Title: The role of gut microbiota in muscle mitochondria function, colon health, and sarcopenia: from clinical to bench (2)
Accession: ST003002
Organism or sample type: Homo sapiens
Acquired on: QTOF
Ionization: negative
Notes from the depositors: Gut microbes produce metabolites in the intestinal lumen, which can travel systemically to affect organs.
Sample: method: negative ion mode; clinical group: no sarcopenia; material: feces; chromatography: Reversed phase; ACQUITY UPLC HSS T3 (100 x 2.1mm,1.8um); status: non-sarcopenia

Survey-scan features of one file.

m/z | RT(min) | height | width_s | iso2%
160.041 | 2.96 | 6.0e2 | 3 | -
137.061 | 2.97 | 5.5e2 | 2 | -
201.077 | 2.98 | 7.8e2 | 3 | -
184.883 | 2.98 | 3.9e2 | 9 | -
172.098 | 3.00 | 4.3e2 | 2 | -
167.071 | 3.00 | 1.1e3 | 3 | -
291.936 | 3.00 | 5.0e2 | 2 | -
408.177 | 3.00 | 4.4e2 | 2 | -
324.156 | 3.00 | 3.9e2 | 2 | -
119.037 | 3.00 | 3.2e2 | 5 | -
154.062 | 3.01 | 7.1e2 | 3 | -
213.076 | 3.01 | 4.2e2 | 2 | -
169.087 | 3.01 | 2.9e2 | 2 | -
145.862 | 3.02 | 4.0e2 | 24 | -
983.989 | 3.02 | 2.8e2 | 13 | -
268.059 | 3.03 | 1.2e3 | 3 | -
137.025 | 3.03 | 5.2e2 | 5 | -
347.113 | 3.04 | 9.8e2 | 3 | -
303.031 | 3.04 | 8.1e2 | 3 | -
241.041 | 3.04 | 7.1e2 | 3 | -
265.085 | 3.04 | 6.0e2 | 3 | -
389.152 | 3.04 | 5.7e2 | 2 | -
486.255 | 3.04 | 5.0e2 | 3 | -
367.171 | 3.04 | 4.8e2 | 2 | -
403.934 | 3.04 | 4.3e2 | 2 | -
347.917 | 3.04 | 8.7e2 | 3 | -
341.071 | 3.04 | 3.9e2 | 2 | -
243.037 | 3.04 | 2.7e2 | 2 | -
344.182 | 3.05 | 9.1e2 | 4 | -
203.093 | 3.05 | 7.5e2 | 3 | -
344.047 | 3.05 | 3.8e2 | 2 | -
1036.992 | 3.05 | 2.5e2 | 3 | -
181.050 | 3.06 | 8.5e2 | 3 | -
217.851 | 3.06 | 3.9e2 | 17 | -
255.087 | 3.07 | 1.0e3 | 3 | -
363.119 | 3.07 | 6.0e2 | 2 | -
135.045 | 3.07 | 4.7e2 | 3 | -
185.108 | 3.07 | 4.4e2 | 2 | -
116.050 | 3.08 | 4.5e2 | 3 | -
275.093 | 3.08 | 4.4e2 | 2 | -
